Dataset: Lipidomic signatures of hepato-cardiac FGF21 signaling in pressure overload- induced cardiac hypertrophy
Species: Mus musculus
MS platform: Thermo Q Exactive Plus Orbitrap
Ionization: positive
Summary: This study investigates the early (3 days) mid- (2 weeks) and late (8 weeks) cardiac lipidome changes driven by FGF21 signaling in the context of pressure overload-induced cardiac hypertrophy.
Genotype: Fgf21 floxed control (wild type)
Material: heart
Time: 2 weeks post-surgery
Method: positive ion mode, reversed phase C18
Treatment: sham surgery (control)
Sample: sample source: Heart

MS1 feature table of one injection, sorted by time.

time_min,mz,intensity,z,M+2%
14.65,793.5570,1.1e5,-,-
14.65,330.2273,9.3e4,-,-
14.65,814.6885,9.3e4,-,-
14.65,1073.8630,9.2e4,-,-
14.65,811.6044,8.8e4,-,-
14.65,504.3163,8.6e4,-,-
14.65,634.4530,7.7e4,-,-
14.65,726.6608,7.4e4,-,-
14.65,392.2275,6.7e4,-,-
14.65,488.3004,6.6e4,-,-
14.65,478.3376,6.6e4,-,-
14.66,709.7182,1.4e6,1,-
14.66,694.6819,7.7e5,-,-
14.66,1030.7821,4.3e5,1,-
14.66,577.5189,2.9e5,-,-
14.66,378.2481,1.6e5,-,-
14.66,684.6130,1.5e5,-,-
14.66,938.7226,1.4e5,-,-
14.66,362.2166,1.3e5,-,-
14.66,420.2588,1.3e5,-,-
14.66,502.3736,1.0e5,-,-
14.66,326.3780,8.9e4,-,-
14.66,518.3689,8.4e4,-,-
14.66,193.1223,8.1e4,-,-
14.66,576.3746,8.0e4,-,-
14.66,416.2147,8.0e4,-,-
14.66,520.3116,7.4e4,-,-
14.66,165.0909,7.1e4,-,-
14.70,786.7005,1.6e6,1,11
14.70,800.7163,6.3e5,1,-
14.70,758.6687,4.0e5,-,-
14.70,862.6917,1.4e5,-,-
14.70,320.2063,1.3e5,-,-
14.70,436.2906,1.1e5,-,-
14.70,474.3423,1.1e5,-,-
14.70,446.2746,1.0e5,-,-
14.70,534.3635,9.7e4,-,-
14.70,246.2425,8.7e4,-,-
14.70,492.3529,8.1e4,-,-
14.70,490.3010,8.1e4,-,-
14.70,444.3319,7.7e4,-,-
14.70,306.1908,7.3e4,-,-
14.70,288.1802,6.7e4,-,-
14.73,888.7070,4.4e5,1,-
14.73,488.3216,1.2e5,-,-
14.73,502.3370,9.7e4,-,-
14.73,488.3579,8.8e4,-,-
14.77,872.7104,1.7e6,1,-
14.77,621.4875,8.2e5,1,-
14.77,1438.9712,7.1e5,-,-
14.77,1462.9712,7.0e5,1,-
14.77,571.4718,4.9e5,-,-
14.77,1421.9466,3.0e5,-,-
14.77,1469.9439,2.6e5,-,-
14.77,898.7294,2.3e5,-,-
14.77,460.2901,1.3e5,-,-
14.77,432.2590,1.2e5,-,-
14.77,422.2747,1.2e5,-,-
14.77,520.3479,1.0e5,-,-
14.80,1472.9640,1.2e6,-,-
14.80,169.0856,1.1e6,-,-
14.80,388.2550,8.9e5,-,-
14.80,590.4271,7.0e5,-,-
14.80,235.0960,4.9e5,-,-
14.80,302.3049,2.5e5,-,-
14.80,183.1012,2.1e5,-,-
14.80,402.2481,1.9e5,-,-
14.80,300.2011,1.7e5,-,-
14.80,153.0908,1.7e5,-,-
14.80,334.2214,1.6e5,-,-
14.80,300.1439,1.6e5,-,-
14.80,228.1044,1.6e5,-,-
14.80,336.2005,1.6e5,-,-
14.80,195.1377,1.6e5,-,-
14.83,652.6585,4.7e5,-,-
14.83,881.4720,2.4e5,-,-
14.83,348.2011,9.9e4,-,-
14.87,665.5129,3.6e5,-,-
14.87,682.5397,2.9e5,-,-
14.87,696.6860,2.5e5,-,-
14.87,759.6370,1.3e5,-,-
14.87,787.6039,1.2e5,-,-
14.87,485.3877,7.8e4,-,-
14.91,864.7065,1.1e6,-,-
14.91,914.7221,8.1e5,1,-
14.91,788.6725,3.9e5,1,-
14.91,501.4083,3.5e5,-,-
14.91,813.6832,2.3e5,-,-
14.94,547.4711,1.6e6,1,-
14.94,1397.9465,9.9e5,1,-
14.94,1445.9430,4.8e5,-,-
14.94,814.6895,4.6e5,-,-
14.94,283.1742,1.1e5,-,-
14.98,1042.7559,1.1e6,-,-
14.98,1084.8308,9.3e5,-,-
14.98,1007.7788,7.1e5,-,-
14.98,1112.8603,6.7e5,-,-
14.98,1070.8134,6.5e5,1,-
14.98,1038.8376,5.3e5,-,-
14.98,941.7185,4.4e5,-,-
14.98,811.6034,1.5e5,-,-
14.98,759.5714,1.4e5,-,-
14.98,355.2830,1.2e5,-,-
14.98,830.5680,1.2e5,-,-
14.98,614.4817,1.0e5,-,-
14.98,634.4514,9.4e4,-,-
15.01,867.7252,1.5e6,-,-
15.01,841.7095,7.3e5,-,-
15.01,833.4715,6.9e5,1,-
15.01,850.4979,4.6e5,-,-
15.01,1058.8153,4.3e5,1,-
15.01,851.4818,4.2e5,-,-
15.01,838.6907,2.5e5,1,-
15.01,226.1798,2.5e5,-,-
15.01,369.3503,2.1e5,-,-
15.01,888.7636,1.7e5,-,-
15.01,891.7044,1.7e5,-,-
15.01,1100.8619,1.6e5,-,-
15.01,334.1851,1.0e5,-,-
15.05,634.5392,9.3e5,1,-
15.05,865.7090,9.0e5,-,-
15.05,916.7145,7.8e5,1,-
15.05,958.7844,7.6e5,-,-
15.05,712.6441,2.8e5,-,-
15.05,874.7238,1.9e5,-,-
15.05,734.5686,1.6e5,-,-
15.05,290.1591,1.3e5,-,-
15.05,665.4589,1.0e5,-,-
15.08,1499.9903,1.5e6,-,-
15.08,1033.7949,1.5e6,-,-
15.08,197.0804,1.4e6,-,-
15.08,983.7819,1.1e6,1,-
15.08,980.7690,8.8e5,1,-
15.08,999.8189,6.1e5,-,-
15.08,878.7221,4.2e5,-,-
15.08,675.5348,3.1e5,-,-
15.12,1048.8307,1.5e6,1,-
15.12,793.5753,8.5e5,-,-
15.12,1086.8457,8.0e5,1,-
15.12,587.5031,6.9e5,-,-
15.12,790.6917,5.7e5,-,-
15.12,673.5181,5.5e5,-,-
15.12,1114.8750,4.5e5,1,-
15.12,1437.9767,4.5e5,1,-
15.12,504.3523,1.1e5,-,-
15.12,452.3934,1.0e5,-,-
15.15,1060.8328,1.4e6,1,-
15.15,1088.8624,8.2e5,1,-
15.15,908.7704,5.0e5,-,-
15.15,651.5353,4.6e5,-,-
15.15,904.7382,4.6e5,1,-
15.15,647.4583,2.7e5,-,-
15.15,320.2058,1.4e5,-,-
15.19,1416.9883,8.9e5,1,-
15.19,547.4715,7.5e5,-,-
15.19,930.7538,6.9e5,1,-
15.19,1399.9632,6.2e5,-,-
15.19,1485.0465,3.3e5,-,-
15.19,386.2528,9.8e4,-,-
15.22,1050.8459,1.7e6,1,-
15.22,840.7069,1.5e6,-,-
15.22,1474.9752,1.4e6,-,-
15.22,954.7532,1.0e6,-,-
15.22,959.7843,9.9e5,1,-
15.22,1037.8092,9.8e5,-,-
15.22,339.2884,4.9e5,-,-
15.22,358.3674,1.8e5,-,-
15.22,168.1572,1.3e5,-,-
15.22,496.4198,1.2e5,-,-
15.22,432.2799,1.1e5,-,-
15.26,884.7699,9.5e5,-,-
15.26,854.7229,4.9e5,1,-
15.29,1020.7739,1.1e6,1,-
15.29,871.7505,8.2e5,-,-
15.29,1090.8763,6.3e5,-,-
15.29,1104.8937,4.4e5,-,-
15.29,909.7705,3.8e5,-,-
15.29,275.2767,1.5e5,-,-
15.33,1042.8423,7.3e5,-,-
15.33,951.8197,5.2e5,-,-
15.36,949.7248,9.9e5,-,-
15.36,982.7849,7.6e5,-,-
15.36,956.7693,7.3e5,1,-
15.36,1200.8930,5.6e5,1,-
15.36,1484.0379,4.3e5,-,-
15.36,1000.8074,4.2e5,-,-
15.36,1038.8205,3.9e5,1,-
15.36,1226.9080,3.8e5,-,-
15.36,615.5344,3.7e5,-,-
15.36,330.3359,2.3e5,-,-
15.36,778.5892,2.2e5,-,-
15.36,512.4152,1.6e5,-,-
15.40,399.2521,1.7e6,-,-
15.40,1078.8787,1.6e6,-,-
15.40,910.7575,1.5e6,-,-
15.40,1062.2863,1.2e6,-,-
15.40,549.4872,2.8e5,-,-
15.43,920.1964,1.6e6,1,-
15.43,856.7392,1.2e6,1,-
15.43,1419.0048,4.8e5,-,-
